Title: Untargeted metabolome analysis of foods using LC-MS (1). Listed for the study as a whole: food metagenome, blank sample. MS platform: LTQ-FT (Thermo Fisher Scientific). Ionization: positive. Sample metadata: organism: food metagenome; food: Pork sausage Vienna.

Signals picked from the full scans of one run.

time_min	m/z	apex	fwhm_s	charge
13.42	611.601	6.4e4	9	-
13.42	517.963	6.3e4	10	2
13.42	670.705	6.2e4	9	-
13.42	520.212	6.2e4	10	-
13.42	519.585	6.1e4	10	-
13.42	182.080	5.9e4	6	-
13.42	699.179	5.9e4	6	-
13.42	840.137	5.8e4	10	-
13.42	483.721	5.8e4	9	-
13.42	963.528	5.8e4	10	-
13.42	957.116	5.6e4	9	-
13.42	561.631	5.6e4	10	-
13.42	729.232	5.1e4	9	-
13.42	580.192	5.1e4	6	-
13.42	448.537	5.0e4	7	-
13.42	517.218	5.0e4	14	-
13.42	565.607	4.9e4	9	-
13.42	518.336	4.8e4	10	-
13.42	518.087	4.8e4	10	2
13.42	518.710	4.8e4	10	-
13.42	480.703	4.7e4	10	-
13.42	562.510	4.7e4	9	-
13.42	559.882	4.5e4	13	-
13.42	480.810	4.4e4	10	-
13.42	747.860	4.4e4	10	-
13.42	448.257	4.3e4	10	-
13.42	564.423	4.3e4	7	-
13.42	516.227	4.2e4	12	-
13.42	469.148	4.2e4	6	-
13.42	481.992	3.9e4	10	-
13.42	394.589	3.8e4	9	-
13.42	480.168	3.8e4	10	-
13.42	247.128	3.5e4	10	-
13.42	958.392	3.4e4	7	-
13.42	450.222	3.4e4	12	-
13.42	1351.450	2.7e4	11	-
13.44	847.066	8.9e4	10	-
13.44	418.139	8.9e4	9	-
13.44	480.489	8.3e4	10	-
13.44	1343.870	8.3e4	10	-
13.44	1348.911	7.7e4	12	-
13.44	610.562	7.4e4	9	-
13.44	516.970	7.2e4	9	2
13.44	431.133	7.0e4	9	-
13.44	1110.688	6.4e4	9	-
13.44	1129.404	6.4e4	9	-
13.44	401.214	6.3e4	7	-
13.44	284.099	6.2e4	7	-
13.44	960.952	5.6e4	10	-
13.44	241.153	5.6e4	14	-
13.44	837.202	5.5e4	10	-
13.44	564.719	5.4e4	10	-
13.44	845.075	5.4e4	10	-
13.44	844.083	4.8e4	9	-
13.44	745.534	4.8e4	10	-
13.44	516.846	4.5e4	10	-
13.44	518.212	4.0e4	9	-
13.44	576.156	4.0e4	7	-
13.44	394.584	4.0e4	9	-
13.44	519.961	3.9e4	12	-
13.44	450.786	3.9e4	10	-
13.44	928.273	3.8e4	5	-
13.44	482.207	3.7e4	17	-
13.44	230.157	3.5e4	7	-
13.44	337.079	3.5e4	14	-
13.44	456.207	3.1e4	7	-
13.44	422.795	2.9e4	15	-
13.44	616.848	2.8e4	14	-
13.44	229.150	2.7e4	10	-
13.44	450.410	2.3e4	12	-
13.44	394.577	2.2e4	19	-
13.44	502.183	1.5e4	17	-
13.47	690.511	7.5e4	13	-
13.47	613.790	6.7e4	10	-
13.47	529.225	4.8e4	9	-
13.47	559.446	3.5e4	12	-
13.47	502.195	3.4e4	11	-
13.47	481.346	2.9e4	15	-
13.47	613.770	2.2e4	12	-
13.49	456.258	4.9e4	17	2
13.49	575.125	3.9e4	17	-
13.52	911.509	7.9e4	9	-
13.52	935.311	7.5e4	14	1
13.52	773.257	6.9e4	14	1
13.52	495.194	3.4e4	6	-
13.52	803.268	2.8e4	11	-
13.52	424.138	2.7e4	10	-
13.52	690.499	2.6e4	12	-
13.54	464.250	8.1e4	17	-
13.54	427.108	5.5e4	14	-
13.54	291.070	4.4e4	15	-
13.54	641.214	3.7e4	8	-
13.57	633.186	3.7e4	12	-
13.57	795.239	3.7e4	14	-
13.57	957.292	3.4e4	8	1
13.57	589.161	2.8e4	7	-
13.57	469.096	1.5e4	14	-
13.60	394.580	1.6e4	19	-
13.66	501.143	1.5e4	18	-
13.72	259.092	3.7e4	11	-
